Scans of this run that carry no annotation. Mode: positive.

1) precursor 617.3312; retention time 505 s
289.943 1
331.957 1
351.963 1
353.958 1
393.971 2
413.975 1
415.971 2
455.988 2
475.992 2
477.989 4
497.382 3
498.388 1
537.378 1
540.007 9
558.018 3
617.331 100

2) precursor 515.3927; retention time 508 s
184.072 3
367.199 7
368.199 3
515.393 100

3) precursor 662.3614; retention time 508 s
541.406 6
542.410 2
662.360 100

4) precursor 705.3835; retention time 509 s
184.075 1
585.430 1
603.445 1
604.449 1
605.449 1
705.383 100

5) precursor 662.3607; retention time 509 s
89.060 3
133.085 5
177.111 3
184.073 2
541.406 5
542.411 2
581.402 2
599.388 2
599.889 3
621.404 2
662.362 100

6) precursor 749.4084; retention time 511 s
133.086 1
177.112 1
184.074 6
185.078 1
266.286 1
364.257 1
385.274 5
386.275 1
577.520 1
578.518 1
607.510 1
629.465 1
647.471 2
648.473 2
649.479 3
650.482 1
749.409 100

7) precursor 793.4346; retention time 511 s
89.058 1
133.088 1
177.116 1
184.073 9
185.076 1
605.552 1
606.559 1
691.497 2
692.498 5
693.502 4
694.503 1
713.536 1
793.436 100

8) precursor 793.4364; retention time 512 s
89.060 1
133.085 2
177.111 1
184.073 13
185.078 1
221.140 1
605.548 3
606.553 2
673.501 1
691.501 2
692.501 4
693.505 4
694.506 1
793.435 100

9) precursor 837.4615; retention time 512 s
89.058 1
133.086 2
146.983 1
177.113 1
184.073 15
185.077 1
211.242 1
221.140 1
277.187 1
651.540 1
655.572 1
714.587 1
735.523 2
736.445 1
736.526 7
737.532 4
738.537 1
778.621 1
802.538 1
824.511 1
837.462 100

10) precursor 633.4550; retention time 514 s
184.072 8
310.312 11
311.323 3
631.345 7
633.457 100

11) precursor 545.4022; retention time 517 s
184.072 6
310.310 13
339.220 3
545.404 100

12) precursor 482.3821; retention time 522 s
184.075 5
480.511 12
482.383 100

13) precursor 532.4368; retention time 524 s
81.069 9
85.028 12
95.086 5
104.107 5
107.086 6
109.100 5
121.103 7
135.114 11
144.104 6
149.131 6
184.076 5
532.435 100

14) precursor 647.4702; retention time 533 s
184.074 11
252.269 1
264.271 5
265.274 1
282.281 1
337.106 1
503.372 1
628.600 1
647.471 100

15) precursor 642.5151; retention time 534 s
89.061 35
133.085 100
177.114 56
184.071 71
264.269 80
387.241 39
626.482 28
642.513 43

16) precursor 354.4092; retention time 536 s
184.072 12
264.269 5
265.270 4
354.409 100

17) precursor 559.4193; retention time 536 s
85.028 1
93.070 1
107.086 1
121.101 1
133.094 1
144.099 2
161.136 1
559.418 100

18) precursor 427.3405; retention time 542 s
184.075 7
424.488 13
425.488 6
427.340 100

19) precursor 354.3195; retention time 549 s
86.097 5
96.081 3
125.000 14
184.073 100
185.077 4
256.264 4
264.268 67
265.273 12

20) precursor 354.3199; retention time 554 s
86.096 8
99.062 5
125.001 15
184.073 100
185.075 6
264.268 61
265.269 12

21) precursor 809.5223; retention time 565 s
86.096 1
91.055 1
124.998 1
146.983 3
184.073 100
185.077 5
384.287 6
385.294 1
623.502 2
625.525 1
668.503 24
669.510 13
670.509 2
806.565 2
807.567 1

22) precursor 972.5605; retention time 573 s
95.086 1
107.086 1
117.071 2
119.085 2
131.085 2
145.101 2
152.068 3
157.101 1
184.074 2
188.093 8
199.149 1
201.163 3
206.103 4
220.035 5
250.047 2
268.057 3
286.069 5
304.075 4
359.251 2
385.274 14
386.276 4
643.471 1
669.487 100
670.491 49
671.490 10
672.504 2
806.462 2
888.515 6
889.515 3
890.522 2
919.540 1
936.545 4
937.543 2
954.544 3
955.550 2
972.565 4

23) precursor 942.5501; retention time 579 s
91.055 2
95.083 1
117.069 2
119.084 2
129.071 2
131.086 4
133.100 3
145.099 2
147.116 3
158.082 6
159.117 3
161.133 1
173.132 2
176.092 8
177.093 1
184.072 32
185.078 2
201.165 4
220.037 10
274.066 3
359.260 2
385.274 15
386.275 5
439.281 1
524.320 1
669.488 100
670.492 50
671.495 11
672.495 2
826.540 12
827.539 6
828.543 2
888.518 8
889.518 5
890.520 1
942.550 3

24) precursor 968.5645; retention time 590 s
91.054 2
93.070 2
95.085 1
105.070 1
117.070 2
119.085 2
121.101 1
122.060 1
131.085 3
133.101 2
135.117 1
140.070 2
143.085 1
145.102 3
157.101 1
158.081 8
159.115 1
161.132 1
176.092 10
201.165 2
220.037 9
238.048 2
274.068 3
385.273 4
386.279 1
586.293 1
604.304 1
695.504 100
696.507 51
697.512 13
698.512 2
914.534 7
915.535 4
916.541 2
932.540 1
968.564 5

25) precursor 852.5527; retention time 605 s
86.097 2
125.000 1
146.982 6
184.073 100
185.076 7
186.078 1
645.489 2
667.470 12
668.472 6
669.477 1
791.461 8
792.467 4
850.535 10
852.552 11

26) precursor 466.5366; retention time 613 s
86.097 2
98.985 1
124.999 3
142.984 1
151.013 1
155.000 1
163.014 4
166.990 1
169.017 1
177.021 1
181.020 1
184.073 9
184.988 1
186.989 1
189.002 2
191.003 1
199.003 1
215.017 1
229.002 1
236.232 2
242.285 2
270.314 1
464.523 2
466.536 100

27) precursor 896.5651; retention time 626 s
131.085 1
140.070 2
158.081 5
176.092 7
184.073 98
185.076 5
186.077 1
208.037 1
220.037 8
238.048 3
239.238 2
274.070 3
313.275 2
385.275 1
623.504 100
624.507 44
625.510 9
626.518 1
717.486 2
830.534 1
841.485 1
842.531 7
843.540 4
860.541 1
861.546 1
878.554 1
894.602 11
896.566 5

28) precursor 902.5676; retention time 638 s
86.097 10
91.053 2
107.083 2
131.090 1
133.099 1
146.981 45
147.985 1
164.988 2
175.146 1
184.074 11
185.079 1
201.160 1
513.239 4
515.259 4
516.253 1
550.330 1
552.345 2
625.510 1
649.525 5
650.491 1
650.533 2
697.516 12
698.514 6
699.532 2
717.483 2
719.502 86
720.379 1
720.504 43
721.511 13
722.516 2
843.495 59
844.497 35
845.498 10
846.510 3
900.552 3
902.565 100

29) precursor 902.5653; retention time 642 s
86.097 6
119.085 2
140.068 2
146.981 44
159.116 2
176.092 3
184.072 7
220.037 3
238.051 2
385.270 3
513.237 3
515.254 2
550.331 2
552.347 2
572.311 2
625.518 6
626.522 7
627.524 2
633.524 3
634.529 2
697.516 14
698.524 6
717.490 2
718.489 2
719.500 88
720.505 51
721.505 11
842.486 2
843.495 66
844.497 36
845.498 10
846.485 3
852.551 2
900.563 2
900.667 2
902.566 100

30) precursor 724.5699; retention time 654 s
97.100 1
184.073 5
254.250 1
255.238 1
282.281 1
359.259 2
361.273 1
363.290 1
585.505 1
724.570 100

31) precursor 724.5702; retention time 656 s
133.101 3
184.074 15
333.240 3
359.259 9
361.271 3
363.294 4
685.444 3
721.489 3
722.498 3
724.570 100

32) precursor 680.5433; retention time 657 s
677.471 1
680.543 100

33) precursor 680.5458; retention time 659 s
184.073 7
677.444 5
680.545 100

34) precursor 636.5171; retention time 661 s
636.519 100

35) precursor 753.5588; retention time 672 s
124.999 2
184.073 100
185.079 1
279.271 1
360.262 1
364.260 2
389.306 12
390.311 3
611.511 4
612.505 2

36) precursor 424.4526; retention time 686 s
172.170 10
173.172 2
200.201 5
256.260 1
284.295 2
424.453 100

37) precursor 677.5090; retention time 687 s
184.074 8
677.510 100

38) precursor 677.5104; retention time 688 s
184.074 10
677.511 100

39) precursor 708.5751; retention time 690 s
708.576 100

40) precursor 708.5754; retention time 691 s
184.072 2
708.575 100

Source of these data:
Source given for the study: food metagenome
Acquired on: maXis
Study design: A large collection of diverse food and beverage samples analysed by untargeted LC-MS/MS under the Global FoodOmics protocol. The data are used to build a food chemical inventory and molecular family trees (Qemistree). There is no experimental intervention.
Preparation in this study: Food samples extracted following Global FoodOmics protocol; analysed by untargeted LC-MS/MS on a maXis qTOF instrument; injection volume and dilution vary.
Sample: material: rock fish
Title: GFOP - subsets - Qemistree
